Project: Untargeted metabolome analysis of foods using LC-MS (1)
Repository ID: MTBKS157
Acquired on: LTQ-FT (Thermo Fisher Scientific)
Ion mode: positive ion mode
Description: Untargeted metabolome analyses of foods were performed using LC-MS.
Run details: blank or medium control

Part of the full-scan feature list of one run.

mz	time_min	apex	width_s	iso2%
690.500	5.05	6.7e3	15	-
324.207	5.94	1.0e4	140	-
690.509	6.80	6.2e3	31	-
690.515	9.32	6.3e3	13	-
613.815	9.38	7.0e3	13	-
413.265	10.50	6.5e3	24	-
324.207	11.24	1.1e4	368	-
214.002	13.53	7.6e3	13	-
214.003	13.56	1.1e4	20	-
690.524	13.56	6.2e3	29	-
324.207	14.39	1.1e4	808	-
324.207	27.42	1.1e4	51	-
324.206	28.13	8.6e3	7	-
324.207	29.00	1.0e4	74	-
324.207	30.01	1.1e4	207	-
324.207	33.85	9.6e3	63	-
324.207	34.28	9.7e3	26	-
324.207	34.82	9.7e3	115	-
324.207	36.30	9.0e3	12	-
564.358	41.97	8.3e3	16	-
608.384	42.79	1.1e4	16	-
652.410	43.55	7.2e3	15	-
324.207	44.33	1.0e4	502	-
690.534	45.71	6.2e3	16	-
690.517	46.08	6.7e3	34	-
324.207	46.11	1.0e4	138	-
613.796	46.11	6.3e3	15	-
391.284	46.20	1.6e4	3260	-
613.806	46.58	6.6e3	7	-
690.531	46.58	6.3e3	17	-
613.794	47.27	6.2e3	11	-
324.207	47.82	1.0e4	92	-
690.479	47.82	6.6e3	51	-
613.763	47.96	6.5e3	30	-
690.512	48.56	6.3e3	32	-
613.789	48.56	6.2e3	27	-
613.788	49.51	6.4e3	19	-
690.508	49.73	6.3e3	30	-
690.488	50.66	6.6e3	17	-
613.772	50.70	6.4e3	11	-
690.475	50.91	6.3e3	26	-
324.207	51.35	1.0e4	153	-
613.778	51.48	6.4e3	19	-
324.207	51.89	9.6e3	32	-
690.487	51.89	6.4e3	9	-
690.470	52.08	6.5e3	13	-
690.453	52.16	6.3e3	10	-
324.207	52.45	9.4e3	35	-
690.493	52.60	6.4e3	16	-
324.207	52.69	9.1e3	20	-
613.781	52.87	6.4e3	11	-
690.471	52.96	6.6e3	9	-
324.207	53.05	1.0e4	26	-
324.207	53.48	9.7e3	15	-
613.774	53.52	6.5e3	17	-
690.489	53.52	6.3e3	19	-
690.478	53.71	6.4e3	9	-
613.771	53.80	6.5e3	21	-
690.500	54.12	6.6e3	18	-
690.481	54.31	6.3e3	12	-
613.795	54.61	6.3e3	18	-
690.509	54.65	6.2e3	48	-
324.207	55.01	1.0e4	92	-
690.480	55.04	6.7e3	23	-
690.507	55.27	6.5e3	18	-
690.469	55.44	6.4e3	6	-
613.751	55.48	6.3e3	10	-
324.207	55.55	1.0e4	34	-
613.755	56.50	6.5e3	12	-
690.473	56.50	6.3e3	10	-
690.498	56.69	6.6e3	14	-
324.207	57.10	9.6e3	117	-
690.504	57.36	7.3e3	23	-
613.782	57.36	7.2e3	28	-
613.788	57.85	6.5e3	19	-
324.207	57.92	9.2e3	11	-
613.777	57.92	6.7e3	15	-
690.487	58.19	6.6e3	24	-
324.207	58.32	8.9e3	24	-
613.777	58.47	6.4e3	21	-
690.496	58.51	6.4e3	13	-
690.511	58.75	7.0e3	31	-
613.787	58.75	6.2e3	17	-
324.207	58.81	9.9e3	35	-
613.791	58.90	6.7e3	36	-
690.524	59.11	6.3e3	24	-
613.809	59.27	6.4e3	18	-
690.521	59.55	6.8e3	15	-
690.518	59.77	6.2e3	8	-
324.207	59.83	1.0e4	69	-
613.814	59.83	6.6e3	9	-
690.541	60.26	6.5e3	24	-
613.803	60.49	6.3e3	19	-
690.536	60.61	6.9e3	13	-
613.812	60.61	6.6e3	15	-
324.207	60.83	9.7e3	53	-
613.798	61.05	6.6e3	38	-
690.521	61.18	6.8e3	19	-
324.207	61.31	9.2e3	70	-
690.543	61.63	6.6e3	23	-
